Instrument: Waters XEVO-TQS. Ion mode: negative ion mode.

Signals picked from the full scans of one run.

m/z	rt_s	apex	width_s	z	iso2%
370.743	359	1.7e6	27	-	-
274.247	359	1.4e6	31	-	-
340.905	359	1.4e6	39	-	-
195.932	359	1.4e6	16	-	-
311.579	359	1.1e6	16	-	-
234.098	359	1.1e6	20	-	-
58.370	361	4.6e6	16	-	-
219.562	361	3.5e6	10	-	-
233.457	361	3.0e6	14	-	-
95.132	361	2.9e6	22	-	-
234.994	361	2.7e6	24	-	-
273.223	361	2.1e6	12	-	-
61.829	361	1.9e6	14	-	-
254.845	361	1.8e6	43	-	-
61.957	361	1.8e6	22	-	-
273.479	361	1.8e6	49	-	-
234.866	361	1.7e6	69	-	-
314.972	361	1.7e6	14	-	-
76.944	361	1.6e6	29	-	-
62.021	361	1.2e6	16	-	-
317.085	361	1.2e6	12	-	-
314.780	361	1.0e6	20	-	-
293.329	363	3.7e6	22	-	-
263.490	363	3.4e6	37	-	-
61.637	363	2.7e6	10	-	-
234.738	363	2.6e6	43	-	-
156.612	363	2.4e6	14	-	-
272.647	363	2.3e6	14	-	-
95.388	363	2.1e6	10	-	-
118.508	363	1.9e6	29	-	-
219.818	363	1.9e6	16	-	-
293.521	363	1.9e6	12	-	-
156.228	363	1.8e6	14	-	-
272.967	363	1.7e6	33	-	-
245.496	363	1.7e6	12	-	-
234.226	363	1.6e6	14	-	-
62.277	363	1.5e6	14	-	-
143.100	363	1.4e6	10	-	-
156.100	363	1.4e6	12	-	-
219.690	363	1.3e6	16	-	-
282.892	363	1.3e6	10	-	-
117.867	363	1.3e6	22	-	-
283.532	363	1.2e6	53	-	-
272.454	363	1.2e6	29	-	-
281.291	363	1.0e6	20	-	-
132.789	363	9.7e5	27	-	-
272.903	365	2.9e6	20	-	-
263.554	365	2.8e6	37	-	-
216.744	365	2.4e6	27	-	-
245.560	365	2.4e6	10	-	-
209.252	365	2.0e6	31	-	-
283.276	365	1.7e6	37	-	-
314.012	365	1.0e6	18	-	-
340.777	365	9.0e5	14	-	-
155.395	367	4.7e6	20	-	-
174.863	367	4.5e6	14	-	-
155.459	367	4.0e6	12	-	-
116.715	367	3.6e6	20	-	-
163.080	367	3.3e6	16	-	-
334.694	367	2.3e6	16	-	-
162.632	367	2.2e6	22	-	-
169.740	367	2.1e6	14	-	-
76.751	367	1.9e6	29	-	-
218.537	367	1.9e6	14	-	-
254.973	367	1.3e6	8	-	-
213.478	369	4.2e6	29	-	-
95.324	369	3.9e6	18	-	-
195.164	369	3.8e6	24	-	-
119.084	369	3.4e6	24	-	-
255.485	369	3.1e6	24	-	-
156.740	369	2.5e6	57	-	-
255.357	369	2.4e6	55	-	-
235.122	369	2.0e6	80	-	-
370.999	369	1.9e6	16	-	-
157.317	369	1.8e6	18	-	-
208.675	369	1.6e6	27	-	-
77.136	369	1.3e6	14	-	-
216.872	371	2.4e6	37	-	-
233.970	371	2.1e6	29	-	-
263.746	371	1.8e6	29	-	-
255.421	371	1.8e6	35	-	-
189.144	371	1.7e6	18	-	-
370.551	371	1.3e6	22	-	-
220.202	371	1.1e6	37	-	-
255.549	373	1.9e6	12	-	-
234.546	373	1.8e6	24	-	-
232.369	375	2.0e6	12	-	-
316.957	375	1.2e6	12	-	-
334.566	379	2.0e6	43	-	-
274.119	381	2.1e6	92	-	-
282.956	381	1.7e6	14	-	-
234.418	381	1.5e6	18	-	-
116.843	383	4.4e6	14	-	-
212.518	383	3.8e6	20	-	-
293.265	383	3.8e6	16	-	-
195.099	383	3.6e6	16	-	-
334.822	383	3.3e6	16	-	-
213.414	383	2.9e6	24	-	-
310.554	383	2.8e6	16	-	-
155.524	383	2.8e6	12	-	-
316.893	383	2.1e6	39	-	-
273.415	383	2.0e6	12	-	-
255.229	383	1.7e6	22	-	-
156.292	383	1.7e6	22	-	-
61.637	383	1.6e6	12	-	-
62.085	383	1.6e6	10	-	-
234.610	383	1.6e6	47	-	-
293.521	383	1.5e6	12	-	-
287.182	383	1.5e6	12	-	-
169.996	383	1.4e6	31	-	-
117.611	383	1.4e6	33	-	-
274.376	383	1.4e6	27	-	-
172.110	383	1.2e6	10	-	-
220.330	383	1.1e6	8	-	-
202.976	383	9.7e5	16	-	-
195.292	385	4.6e6	14	-	-
94.876	385	4.1e6	12	-	-
217.128	385	3.8e6	22	-	-
117.227	385	3.7e6	16	-	-
94.812	385	3.4e6	29	-	-
94.556	385	3.3e6	33	-	-
203.104	385	3.2e6	20	-	-
175.248	385	3.0e6	16	-	-
94.620	385	3.0e6	31	-	-
335.526	385	2.3e6	14	-	-
361.715	385	2.1e6	29	-	-
61.957	385	2.0e6	10	-	-
208.932	385	1.8e6	27	-	-
263.682	385	1.7e6	35	-	-
195.420	385	1.6e6	14	-	-
196.188	385	1.6e6	12	-	-
293.842	385	1.5e6	18	-	-
335.462	385	1.3e6	41	-	-
203.296	385	1.1e6	12	-	-
264.322	385	7.7e5	16	-	-
219.434	387	4.6e6	22	-	-
95.196	387	4.2e6	18	-	-
94.748	387	3.8e6	14	-	-
95.068	387	3.6e6	18	-	-
155.459	387	3.5e6	12	-	-
219.562	387	3.1e6	16	-	-
156.804	387	3.0e6	14	-	-
157.189	387	2.8e6	14	-	-
168.331	387	2.5e6	12	-	-
293.457	387	2.4e6	37	-	-
163.144	387	2.4e6	16	-	-
273.543	387	2.1e6	35	-	-
235.378	387	1.7e6	18	-	-
155.652	387	1.7e6	12	-	-
196.124	387	1.7e6	41	-	-
156.164	387	1.6e6	24	-	-
77.072	387	1.6e6	12	-	-
273.607	387	1.6e6	27	-	-
286.926	387	1.3e6	20	-	-
294.930	387	1.2e6	22	-	-
118.188	387	1.1e6	16	-	-
220.138	387	1.0e6	10	-	-
118.764	389	3.9e6	18	-	-
118.636	389	3.1e6	12	-	-
118.508	389	2.6e6	16	-	-
163.272	389	2.6e6	16	-	-
335.398	389	2.4e6	39	-	-
219.754	389	2.2e6	12	-	-
132.981	389	2.0e6	16	-	-
233.714	389	1.6e6	84	-	-
76.623	389	1.4e6	22	-	-
264.130	389	1.4e6	31	-	-
163.336	389	9.9e5	18	-	-
316.829	392	3.1e6	18	-	-
316.701	392	2.6e6	10	-	-
311.322	392	2.5e6	16	-	-
209.188	392	1.8e6	14	-	-
294.034	392	1.7e6	20	-	-
140.858	392	1.6e6	20	-	-
116.394	392	1.5e6	12	-	-
195.996	392	1.5e6	37	-	-
370.871	392	1.4e6	12	-	-
293.585	392	1.2e6	10	-	-
194.587	394	4.5e6	10	-	-
217.064	394	2.5e6	41	-	-
317.149	394	1.5e6	31	-	-
274.888	394	1.4e6	22	-	-
292.561	396	3.7e6	22	-	-
311.258	396	2.7e6	18	-	-
194.395	396	2.2e6	65	-	-
273.095	396	1.7e6	16	-	-
314.780	396	1.7e6	24	-	-
283.084	396	1.6e6	22	-	-
254.717	396	1.1e6	16	-	-
209.124	398	1.6e6	16	-	-
220.010	398	1.3e6	20	-	-
292.369	398	1.2e6	22	-	-
362.099	398	1.1e6	16	-	-
255.485	400	1.9e6	14	-	-
317.213	400	1.9e6	12	-	-
280.971	400	1.3e6	24	-	-
234.098	400	1.3e6	67	-	-
208.867	400	1.3e6	16	-	-
283.212	402	2.1e6	53	-	-
255.293	402	1.9e6	73	-	-
340.777	402	1.4e6	22	-	-
220.074	402	1.0e6	16	-	-
194.523	404	4.5e6	29	-	-
168.331	404	2.9e6	16	-	-
234.354	404	2.1e6	14	-	-
156.676	404	2.1e6	33	-	-
341.161	404	2.0e6	16	-	-
162.568	404	1.8e6	24	-	-
281.035	404	1.5e6	14	-	-
293.714	404	1.5e6	20	-	-
274.824	404	1.5e6	12	-	-
196.060	404	1.4e6	27	-	-
362.163	404	1.4e6	27	-	-
197.213	404	1.2e6	12	-	-
294.866	404	1.1e6	12	-	-
274.504	404	1.1e6	33	-	-
341.289	404	1.1e6	18	-	-
274.760	404	1.0e6	22	-	-
263.490	406	4.6e6	8	-	-
245.048	406	4.5e6	18	-	-
172.366	406	4.5e6	14	-	-
263.362	406	4.0e6	43	-	-
262.657	406	3.6e6	24	-	-
95.324	406	3.4e6	12	-	-
95.132	406	3.3e6	18	-	-
245.304	406	2.6e6	39	-	-
245.368	406	2.4e6	29	-	-
208.611	406	2.2e6	14	-	-
334.566	406	2.1e6	20	-	-
61.701	406	1.8e6	29	-	-
336.615	406	9.5e5	20	-	-
116.971	408	4.6e6	14	-	-
155.395	408	4.0e6	16	-	-
173.519	408	3.9e6	18	-	-
173.839	408	3.4e6	27	-	-
58.370	408	3.1e6	16	-	-
335.142	408	3.1e6	20	-	-
335.270	408	3.0e6	16	-	-
119.148	408	2.9e6	12	-	-
155.972	408	2.7e6	12	-	-
162.952	408	2.5e6	14	-	-
316.829	408	2.5e6	8	-	-
273.287	408	2.4e6	12	-	-
212.454	408	2.3e6	47	-	-
174.031	408	2.2e6	20	-	-
273.351	408	2.2e6	12	-	-
157.060	408	2.1e6	16	-	-
196.252	408	1.8e6	55	-	-
235.314	408	1.8e6	12	-	-
274.183	408	1.7e6	43	-	-
245.496	408	1.5e6	14	-	-
208.675	408	1.4e6	18	-	-
316.573	408	1.1e6	14	-	-
315.100	408	8.5e5	18	-	-
119.084	410	4.4e6	8	-	-
195.099	410	4.3e6	14	-	-
195.356	410	4.2e6	24	-	-
119.020	410	3.9e6	12	-	-
195.484	410	3.1e6	12	-	-
195.420	410	2.9e6	14	-	-
119.212	410	2.8e6	20	-	-
116.458	410	2.8e6	49	-	-
213.478	410	2.7e6	14	-	-
58.306	410	2.6e6	8	-	-
76.944	410	2.6e6	14	-	-
293.457	410	2.5e6	16	-	-
263.554	410	2.4e6	20	-	-
234.674	410	2.2e6	69	-	-
195.676	410	2.2e6	77	-	-
155.524	410	2.1e6	14	-	-
197.021	410	2.0e6	10	-	-
59.459	410	2.0e6	12	-	-
341.033	410	1.9e6	16	-	-
76.751	410	1.8e6	18	-	-
197.085	410	1.7e6	43	-	-
196.636	410	1.7e6	31	-	-
255.549	410	1.6e6	45	-	-
195.804	410	1.5e6	22	-	-
76.687	410	1.5e6	33	-	-
274.568	410	1.4e6	18	-	-
163.336	410	1.3e6	20	-	-
119.404	410	1.3e6	18	-	-
118.252	410	9.2e5	29	-	-
335.206	412	3.3e6	14	-	-
245.432	412	3.0e6	27	-	-
334.886	412	2.6e6	18	-	-
334.758	412	2.5e6	33	-	-
334.694	412	2.3e6	37	-	-
61.829	412	1.7e6	27	-	-
219.754	412	1.7e6	33	-	-
61.573	412	1.6e6	22	-	-
217.320	412	1.6e6	20	-	-
274.247	412	1.6e6	18	-	-
293.649	412	1.4e6	16	-	-
208.867	412	1.4e6	14	-	-
132.917	412	1.2e6	20	-	-
196.124	412	1.2e6	16	-	-
334.950	414	4.3e6	16	-	-
95.260	414	4.0e6	16	-	-
292.945	414	3.4e6	33	-	-
335.078	414	3.4e6	18	-	-
234.866	414	3.3e6	12	-	-
334.822	414	3.0e6	20	-	-
233.585	414	2.7e6	41	-	-
196.957	414	2.7e6	10	-	-
293.521	414	2.5e6	18	-	-
162.632	414	2.5e6	16	-	-
340.905	414	2.3e6	14	-	-
235.442	414	2.1e6	14	-	-
273.031	414	1.6e6	31	-	-
254.781	414	1.2e6	18	-	-
196.700	416	1.6e6	22	-	-
235.378	416	1.4e6	14	-	-
196.764	416	1.4e6	27	-	-
272.454	416	1.3e6	10	-	-
287.118	416	1.3e6	18	-	-
234.226	416	1.3e6	22	-	-
208.803	416	1.1e6	14	-	-
162.696	418	1.9e6	69	-	-
311.066	420	2.8e6	35	-	-
216.616	420	1.6e6	116	-	-
281.227	420	1.1e6	10	-	-
317.213	420	1.0e6	14	-	-
286.990	420	9.2e5	22	-	-
283.020	422	1.6e6	39	-	-
195.932	422	1.3e6	24	-	-
317.085	422	9.7e5	18	-	-
335.334	424	2.4e6	29	-	-
311.386	424	1.7e6	37	-	-
311.579	424	1.2e6	27	-	-
196.444	424	1.2e6	22	-	-
254.973	426	3.7e6	10	-	-
234.802	426	2.9e6	16	-	-
273.223	426	2.7e6	20	-	-
244.600	426	2.2e6	41	-	-
273.415	426	2.1e6	14	-	-
273.863	426	1.8e6	53	-	-
295.122	426	1.3e6	16	-	-
216.552	426	1.1e6	14	-	-
212.582	428	3.6e6	29	-	-
94.812	428	3.0e6	12	-	-
273.735	428	2.6e6	12	-	-
118.572	428	2.5e6	22	-	-
61.765	428	2.2e6	14	-	-
272.583	428	2.1e6	24	-	-
156.740	428	2.1e6	16	-	-
233.906	428	1.9e6	69	-	-
283.148	428	1.9e6	41	-	-
316.765	428	1.7e6	47	-	-
162.888	428	1.7e6	49	-	-
196.893	428	1.7e6	27	-	-
169.868	428	1.7e6	29	-	-
283.596	428	1.4e6	35	-	-
337.127	428	1.4e6	20	-	-
244.535	428	1.3e6	14	-	-
280.715	428	1.1e6	20	-	-
117.291	430	4.2e6	16	-	-
311.002	430	4.0e6	18	-	-
310.746	430	3.7e6	24	-	-
94.620	430	3.7e6	16	-	-
244.728	430	3.3e6	12	-	-
235.186	430	2.9e6	14	-	-
94.684	430	2.9e6	20	-	-
118.700	430	2.8e6	22	-	-
233.842	430	2.8e6	31	-	-
175.312	430	2.4e6	12	-	-
217.192	430	2.4e6	33	-	-
273.159	430	2.2e6	18	-	-
155.908	430	2.1e6	20	-	-
157.317	430	1.8e6	14	-	-
255.678	430	1.8e6	39	-	-
132.789	430	1.4e6	18	-	-
322.720	430	1.0e6	18	-	-
294.098	430	9.7e5	27	-	-
116.715	432	4.4e6	37	-	-
194.715	432	4.3e6	20	-	-
95.260	432	4.0e6	37	-	-
335.014	432	3.6e6	10	-	-
174.479	432	3.5e6	27	-	-
174.863	432	3.5e6	14	-	-
334.950	432	3.5e6	12	-	-
310.426	432	3.1e6	8	-	-
175.120	432	3.0e6	33	-	-
283.276	432	2.1e6	35	-	-
209.188	432	2.1e6	31	-	-
311.258	432	1.9e6	27	-	-
311.322	432	1.9e6	14	-	-
220.266	432	1.8e6	22	-	-
273.351	432	1.8e6	20	-	-
156.036	432	1.8e6	16	-	-
62.149	432	1.8e6	12	-	-
283.404	432	1.6e6	39	-	-
157.253	432	1.5e6	29	-	-
283.468	432	1.4e6	43	-	-
77.136	432	1.3e6	20	-	-
287.054	432	1.3e6	18	-	-
62.213	432	1.3e6	27	-	-
293.649	432	1.3e6	14	-	-
76.816	432	1.3e6	18	-	-
157.381	432	1.2e6	29	-	-
